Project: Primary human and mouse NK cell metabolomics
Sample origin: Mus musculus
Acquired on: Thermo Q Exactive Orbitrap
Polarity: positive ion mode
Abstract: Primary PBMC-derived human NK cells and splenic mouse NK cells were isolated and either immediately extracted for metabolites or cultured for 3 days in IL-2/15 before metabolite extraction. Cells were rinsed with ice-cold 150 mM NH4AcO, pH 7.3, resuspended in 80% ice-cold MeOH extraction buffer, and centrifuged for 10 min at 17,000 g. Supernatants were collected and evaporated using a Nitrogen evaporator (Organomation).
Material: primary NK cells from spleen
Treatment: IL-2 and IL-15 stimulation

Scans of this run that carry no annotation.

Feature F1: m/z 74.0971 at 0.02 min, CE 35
74.097 100

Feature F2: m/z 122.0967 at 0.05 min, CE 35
122.097 100
79.055 1

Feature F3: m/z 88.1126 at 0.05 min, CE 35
88.113 100
70.066 28
78.872 4

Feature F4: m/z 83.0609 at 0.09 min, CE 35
83.061 100
53.370 12
58.615 10

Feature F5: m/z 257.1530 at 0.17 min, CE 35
212.095 100
212.144 8
124.112 4
90.092 4

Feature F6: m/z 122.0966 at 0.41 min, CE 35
122.097 100
79.055 1

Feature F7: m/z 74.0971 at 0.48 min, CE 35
74.097 100
74.061 1

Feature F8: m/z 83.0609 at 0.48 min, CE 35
83.061 100
53.996 11
64.680 10
79.720 9
72.195 9
52.406 8
52.929 8

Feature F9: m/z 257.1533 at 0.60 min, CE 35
212.095 100
194.118 5
124.113 4

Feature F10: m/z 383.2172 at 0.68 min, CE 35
193.134 100
313.175 7
165.140 6

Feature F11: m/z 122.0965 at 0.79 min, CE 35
122.097 100
79.055 1

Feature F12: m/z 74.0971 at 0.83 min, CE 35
74.097 100
74.061 1

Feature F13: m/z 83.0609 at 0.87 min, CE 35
83.061 100
63.046 6
50.977 6
70.067 5

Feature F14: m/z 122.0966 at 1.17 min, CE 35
122.097 100
79.055 1

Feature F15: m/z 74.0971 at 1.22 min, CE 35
74.097 100
74.061 2

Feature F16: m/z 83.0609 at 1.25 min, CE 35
83.061 100
64.358 6
68.903 5

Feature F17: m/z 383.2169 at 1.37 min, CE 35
193.134 100
91.132 7
165.139 6
145.087 5

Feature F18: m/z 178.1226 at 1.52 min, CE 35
178.122 100
88.022 25
119.049 10
140.117 6
169.973 6

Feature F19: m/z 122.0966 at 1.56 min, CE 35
122.097 100
79.055 1

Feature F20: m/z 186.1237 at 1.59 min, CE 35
186.124 100
140.119 5

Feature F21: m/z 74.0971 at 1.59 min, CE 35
74.097 100
57.071 1
57.047 1

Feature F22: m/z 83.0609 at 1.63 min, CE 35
83.061 100

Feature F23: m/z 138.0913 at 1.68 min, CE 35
138.092 100
121.089 6
91.069 2

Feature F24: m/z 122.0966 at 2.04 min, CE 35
122.097 100
79.055 1

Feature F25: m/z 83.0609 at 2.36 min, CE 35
83.061 100
67.389 5
63.660 4
63.934 4
69.334 4
73.848 4

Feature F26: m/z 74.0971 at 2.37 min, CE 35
74.097 100
74.061 1

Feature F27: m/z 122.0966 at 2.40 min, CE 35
122.097 100
79.055 1

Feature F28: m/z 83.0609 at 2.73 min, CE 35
83.061 100
68.828 5
58.350 5
58.069 5

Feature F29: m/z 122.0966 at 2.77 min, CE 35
122.097 100

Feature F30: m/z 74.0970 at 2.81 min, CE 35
74.097 100
74.061 3

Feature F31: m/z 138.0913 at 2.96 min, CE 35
138.091 100
121.089 7

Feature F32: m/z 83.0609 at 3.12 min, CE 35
83.061 100
62.275 8
68.825 7
58.305 7

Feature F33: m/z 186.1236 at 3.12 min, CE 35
186.124 100
140.118 5
110.060 1
130.077 1
69.966 1

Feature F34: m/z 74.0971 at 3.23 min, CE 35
74.097 100
54.014 1

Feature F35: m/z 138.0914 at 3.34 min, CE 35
138.092 100
121.089 6
106.944 2

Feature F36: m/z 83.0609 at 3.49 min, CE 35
83.061 100
56.592 6
53.424 5
65.446 5
53.712 4

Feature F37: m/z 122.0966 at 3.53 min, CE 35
122.097 100
79.055 1

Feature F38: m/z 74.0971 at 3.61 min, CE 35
74.097 100
57.071 1

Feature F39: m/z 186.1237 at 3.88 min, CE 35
186.124 100
140.118 4
91.132 1
67.368 1
115.103 1

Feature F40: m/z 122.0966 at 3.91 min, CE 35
122.097 100
79.055 1

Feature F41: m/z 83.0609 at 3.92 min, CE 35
83.061 100
56.596 5
51.930 5
79.372 5
56.567 5
50.871 4
55.146 4

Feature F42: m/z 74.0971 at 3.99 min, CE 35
74.097 100
74.061 2

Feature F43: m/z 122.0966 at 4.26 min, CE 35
122.097 100

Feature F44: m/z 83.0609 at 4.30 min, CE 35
83.061 100
70.865 5
80.086 4

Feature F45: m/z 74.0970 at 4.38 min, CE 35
74.097 100
56.017 1

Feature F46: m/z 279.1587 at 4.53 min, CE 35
149.024 100

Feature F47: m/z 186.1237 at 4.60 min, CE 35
186.124 100
140.118 5
110.061 1
64.068 1
70.948 1

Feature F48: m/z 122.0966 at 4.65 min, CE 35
122.097 100
79.055 1

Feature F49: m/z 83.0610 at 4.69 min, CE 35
83.061 100
52.351 5
70.763 5
57.705 5
69.312 5

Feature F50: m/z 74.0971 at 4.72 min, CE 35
74.097 100
57.071 1

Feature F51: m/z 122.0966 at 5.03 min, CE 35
122.097 100
79.055 1

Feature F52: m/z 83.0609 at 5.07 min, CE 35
83.061 100
73.509 5
60.764 5
60.472 4

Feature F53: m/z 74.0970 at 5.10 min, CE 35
74.097 100
74.061 2

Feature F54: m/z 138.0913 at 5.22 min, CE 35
138.091 100
121.089 7
77.953 2

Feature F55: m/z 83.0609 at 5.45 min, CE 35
83.061 100
53.659 5
66.034 5
69.759 4
58.499 4

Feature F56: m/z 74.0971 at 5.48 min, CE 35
74.097 100
74.061 2

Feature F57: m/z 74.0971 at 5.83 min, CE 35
74.097 100
74.061 2

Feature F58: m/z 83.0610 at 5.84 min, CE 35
83.061 100
71.766 4
77.922 4

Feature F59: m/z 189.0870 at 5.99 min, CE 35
165.022 100
130.051 84
130.086 38

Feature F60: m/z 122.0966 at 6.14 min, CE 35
122.097 100
79.055 1

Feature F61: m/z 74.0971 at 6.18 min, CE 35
74.097 100
74.061 2

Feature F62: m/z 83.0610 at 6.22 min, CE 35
83.061 100
75.499 6
66.964 4

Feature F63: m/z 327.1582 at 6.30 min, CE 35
212.095 100
98.985 24
91.130 4

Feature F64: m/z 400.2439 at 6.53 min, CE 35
193.134 100
91.132 17
160.183 7
255.443 7
166.294 7
125.219 7
132.830 6
79.787 6
110.236 6
55.335 6

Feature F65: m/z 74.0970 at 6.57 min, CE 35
74.097 100
74.061 1

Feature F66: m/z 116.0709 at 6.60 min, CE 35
70.066 100
116.071 28

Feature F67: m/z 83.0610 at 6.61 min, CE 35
83.061 100
62.784 6
68.288 5
52.656 5
81.381 5
75.988 5
59.974 4

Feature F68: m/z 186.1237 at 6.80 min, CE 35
186.124 100
140.118 4
101.853 1
50.897 1

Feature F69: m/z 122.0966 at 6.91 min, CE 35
122.097 100
79.055 1

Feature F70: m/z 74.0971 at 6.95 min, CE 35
74.097 100
74.061 2

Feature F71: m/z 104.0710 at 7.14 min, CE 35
58.066 100
86.097 52
104.071 41

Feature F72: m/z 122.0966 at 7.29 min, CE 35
122.097 100
79.055 1

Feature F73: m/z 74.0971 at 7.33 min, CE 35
74.097 100
74.061 1

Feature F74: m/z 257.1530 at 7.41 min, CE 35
212.095 100

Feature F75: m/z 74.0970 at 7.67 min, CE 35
74.097 100
74.061 1

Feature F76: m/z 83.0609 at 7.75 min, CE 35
83.061 100
65.891 6
65.780 6
72.400 6
70.909 5

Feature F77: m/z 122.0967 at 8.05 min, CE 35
122.097 100
79.055 1

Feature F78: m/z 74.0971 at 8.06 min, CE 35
74.097 100
74.061 1

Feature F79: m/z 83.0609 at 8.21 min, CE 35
83.061 100
57.314 6
59.099 6
56.495 5
50.440 5
50.887 5

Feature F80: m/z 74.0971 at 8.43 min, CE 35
74.097 100
74.061 2

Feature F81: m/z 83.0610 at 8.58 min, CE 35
83.061 100
63.530 6
65.167 6
50.040 5

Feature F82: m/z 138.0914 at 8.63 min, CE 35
138.091 100
121.090 6
91.131 3
70.542 2
113.690 2
100.556 2
111.399 2
81.115 2

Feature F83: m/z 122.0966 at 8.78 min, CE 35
122.097 100
79.055 1

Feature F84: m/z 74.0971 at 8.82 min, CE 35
74.097 100
74.061 1

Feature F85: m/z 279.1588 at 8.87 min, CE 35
149.024 100
91.132 6
115.283 4
57.071 4

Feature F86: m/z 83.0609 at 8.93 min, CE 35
83.061 100
56.528 5

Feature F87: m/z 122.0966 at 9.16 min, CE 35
122.097 100
79.055 1

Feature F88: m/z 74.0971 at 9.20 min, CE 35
74.097 100
74.061 1

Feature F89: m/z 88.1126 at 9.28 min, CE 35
88.113 100
70.066 48

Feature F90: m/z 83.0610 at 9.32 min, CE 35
83.061 100
52.432 5

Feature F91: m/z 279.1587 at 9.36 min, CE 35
149.024 100
91.132 6
